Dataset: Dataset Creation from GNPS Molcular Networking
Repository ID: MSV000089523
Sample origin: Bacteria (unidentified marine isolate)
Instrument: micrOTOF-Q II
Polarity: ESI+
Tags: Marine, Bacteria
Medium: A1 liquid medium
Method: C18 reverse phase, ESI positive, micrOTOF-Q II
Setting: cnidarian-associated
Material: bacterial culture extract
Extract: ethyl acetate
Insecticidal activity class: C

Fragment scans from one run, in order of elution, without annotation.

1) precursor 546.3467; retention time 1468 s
faint (≤ 10 %): m/z 276.163 291.230 313.138 355.221 359.234 365.129 372.231 374.225 375.196 469.240 529.241 530.308 531.362 544.322 544.396
moderate (10–40 %): m/z 371.249 373.224
intense (> 40 %): m/z 546.347

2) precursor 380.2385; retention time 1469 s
faint (≤ 10 %): m/z 132.078 272.105 313.206 313.692 315.186 320.205 331.192 345.250 346.188 348.245 349.179 352.320 355.216 378.728
moderate (10–40 %): m/z 371.254 378.316 378.399
intense (> 40 %): m/z 380.238

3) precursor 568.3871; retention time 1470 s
intense (> 40 %): m/z 105.067 110.056 317.217 327.196 331.201 339.108 344.149 359.230 370.236 403.212 416.233 472.780 482.735 521.311 554.267 556.250 565.540 568.383

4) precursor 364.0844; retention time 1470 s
faint (≤ 10 %): m/z 103.050 118.067 132.086 143.103 264.158 274.153 292.147 301.159 306.172 317.205 337.710 338.186 347.242 355.252 361.245
moderate (10–40 %): m/z 105.070 362.265
intense (> 40 %): m/z 364.084

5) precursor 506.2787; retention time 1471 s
faint (≤ 10 %): m/z 320.169 331.212 332.117 420.179 431.218 434.193 448.210 476.244 489.311 492.278
moderate (10–40 %): m/z 319.177 361.222 421.169 435.197 450.214 451.226 490.279
intense (> 40 %): m/z 506.282

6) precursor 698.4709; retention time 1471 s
moderate (10–40 %): m/z 130.063 312.125 333.206 347.229 359.304 361.207 399.285 402.212 580.260 641.406 695.381
intense (> 40 %): m/z 349.229 522.353 523.347 681.449 682.439 696.385 698.476

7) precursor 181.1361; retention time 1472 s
faint (≤ 10 %): m/z 94.061 104.045 179.078
moderate (10–40 %): m/z 89.035 91.046 92.054 103.040 106.060 115.050 117.051 119.071 125.847 127.057 131.072 134.093 169.079
intense (> 40 %): m/z 93.056 118.061

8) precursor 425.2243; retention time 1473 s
faint (≤ 10 %): m/z 105.050 131.078 159.124 315.203 343.142 344.158 346.229
moderate (10–40 %): m/z 106.064 118.065 132.080 174.129 332.216 345.231 355.265 371.260 423.335
intense (> 40 %): m/z 331.217 425.225

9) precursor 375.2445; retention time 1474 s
faint (≤ 10 %): m/z 118.068 132.076 158.095 302.138 317.174 321.161 330.184 371.243
moderate (10–40 %): m/z 276.128 289.127 303.150 304.157 320.178 329.183 345.196 360.217
intense (> 40 %): m/z 319.181 375.242

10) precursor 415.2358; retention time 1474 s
faint (≤ 10 %): m/z 118.062 132.079 341.179 365.302 398.228 402.248 403.282 413.247
moderate (10–40 %): m/z 301.174 328.750 357.196 358.220 372.199 385.193 387.248 400.219 413.396
intense (> 40 %): m/z 415.235

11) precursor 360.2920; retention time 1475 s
moderate (10–40 %): m/z 107.049 305.229 360.288
intense (> 40 %): m/z 304.227

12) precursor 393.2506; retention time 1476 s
moderate (10–40 %): m/z 106.067 117.056 131.075 133.087 144.091 307.208 344.195 357.284 372.243 377.268 391.240 393.255
intense (> 40 %): m/z 118.065 132.081 174.134 345.226 361.221 376.244

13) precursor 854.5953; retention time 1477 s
intense (> 40 %): m/z 104.104 320.145 335.227 338.122 345.116 348.246 360.288 369.204 388.279 414.225 481.241 487.204 496.267 514.186 537.301 558.334 633.378 839.530

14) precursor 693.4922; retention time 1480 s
faint (≤ 10 %): m/z 299.257 371.242 387.257 522.361 551.507 559.361 637.351 691.408
moderate (10–40 %): m/z 348.250 521.371 558.351 693.488
intense (> 40 %): m/z 347.244 520.367

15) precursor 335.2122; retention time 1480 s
faint (≤ 10 %): m/z 91.049 110.069 158.094 302.147 328.240
moderate (10–40 %): m/z 103.056 105.068 117.071 118.064 120.086 130.065 132.081 162.094 248.171 301.161 333.215
intense (> 40 %): m/z 106.060 144.082

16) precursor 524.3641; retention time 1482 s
moderate (10–40 %): m/z 103.050 105.064 121.059 132.075 280.698 305.186 317.201 357.243 361.212 403.198 411.241 503.296 522.361
intense (> 40 %): m/z 133.085 291.239 335.253 347.151 362.224

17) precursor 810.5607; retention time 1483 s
moderate (10–40 %): m/z 308.095 333.219 335.223 353.232 371.236 387.275 407.241 508.315 516.249 533.489 550.315 558.307 656.274 778.362 779.512 793.507 794.471
intense (> 40 %): m/z 810.558

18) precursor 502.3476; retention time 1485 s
moderate (10–40 %): m/z 296.124 338.123 339.261 347.134 347.247 435.121 457.238 500.284
intense (> 40 %): m/z 103.054 133.075 290.128 291.242 309.182 329.146 388.275 448.224 484.398 500.380

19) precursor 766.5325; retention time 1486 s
faint (≤ 10 %): m/z 305.154 331.220 347.250 361.229 368.187 415.222 419.227 433.238 436.193 516.309 737.404 747.349 750.505 763.471 764.374 764.562
moderate (10–40 %): m/z 749.509
intense (> 40 %): m/z 766.532

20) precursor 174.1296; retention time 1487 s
faint (≤ 10 %): m/z 89.037 127.050
moderate (10–40 %): m/z 93.054 94.063 103.052 116.055 119.069 128.059 130.066 131.068 132.081 143.070 144.080
intense (> 40 %): m/z 91.050 106.063 115.053 117.056 118.064

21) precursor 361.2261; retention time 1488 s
faint (≤ 10 %): m/z 117.057 118.065 132.080 158.097 272.131 276.123 288.135 303.149 304.152 315.151
moderate (10–40 %): m/z 275.119 289.135 291.143 306.169 331.180
intense (> 40 %): m/z 290.142 305.165 361.227

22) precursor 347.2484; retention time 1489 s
faint (≤ 10 %): m/z 119.067 146.096 345.232
moderate (10–40 %): m/z 106.064 117.057 130.064 131.072 133.082 144.081 145.088 158.096 159.104 175.134 331.216
intense (> 40 %): m/z 118.064 132.080 174.130 347.248

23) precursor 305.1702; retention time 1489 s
faint (≤ 10 %): m/z 94.063 111.006 259.121 260.127 261.133 267.172 271.113 274.111
moderate (10–40 %): m/z 93.054 119.072 134.094 275.120 287.155 289.139 291.175
intense (> 40 %): m/z 106.062 290.138 305.168

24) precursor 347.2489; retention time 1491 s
faint (≤ 10 %): m/z 91.051 119.067 133.084 146.095 331.216
moderate (10–40 %): m/z 106.064 117.057 130.065 131.072 144.080 145.088 158.097 159.104 175.133 347.248
intense (> 40 %): m/z 118.064 132.080 174.130

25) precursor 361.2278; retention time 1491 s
faint (≤ 10 %): m/z 117.057 132.079 144.081 315.150 316.155
moderate (10–40 %): m/z 118.064 134.096 158.098 174.129 275.120 289.134 291.143 303.149 306.168 331.181
intense (> 40 %): m/z 290.141 305.166 361.229

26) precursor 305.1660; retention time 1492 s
faint (≤ 10 %): m/z 98.095 132.080 210.988 256.096 257.110 272.124 276.143 287.138 288.182 303.235
moderate (10–40 %): m/z 106.067 117.066 271.122 274.115 291.149
intense (> 40 %): m/z 275.123 289.133 290.140

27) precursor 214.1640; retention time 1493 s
moderate (10–40 %): m/z 91.044 92.059 93.048 94.062 99.060 121.107 128.060 131.070 139.059 143.074 144.079 158.101
intense (> 40 %): m/z 103.052 106.062 115.055 116.061 117.056 130.062

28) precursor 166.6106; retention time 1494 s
faint (≤ 10 %): m/z 95.037 104.139 118.988
moderate (10–40 %): m/z 94.059 101.137 104.054 108.946 113.029 118.058 127.091 128.058 132.061 138.126 139.047 142.047 151.093
intense (> 40 %): m/z 115.054 117.062

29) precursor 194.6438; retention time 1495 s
moderate (10–40 %): m/z 91.050 94.053 101.038 103.054 107.066 115.049 119.074 128.058 130.065 132.077 143.075 145.090 159.167 175.126 193.091
intense (> 40 %): m/z 106.062 117.061 118.062

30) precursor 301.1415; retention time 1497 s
faint (≤ 10 %): m/z 91.047 94.062 97.007 105.070 106.061 132.079 158.089 259.129 260.117 262.221 269.154 281.115 285.131 285.205 286.103 288.163 299.222
intense (> 40 %): m/z 301.144
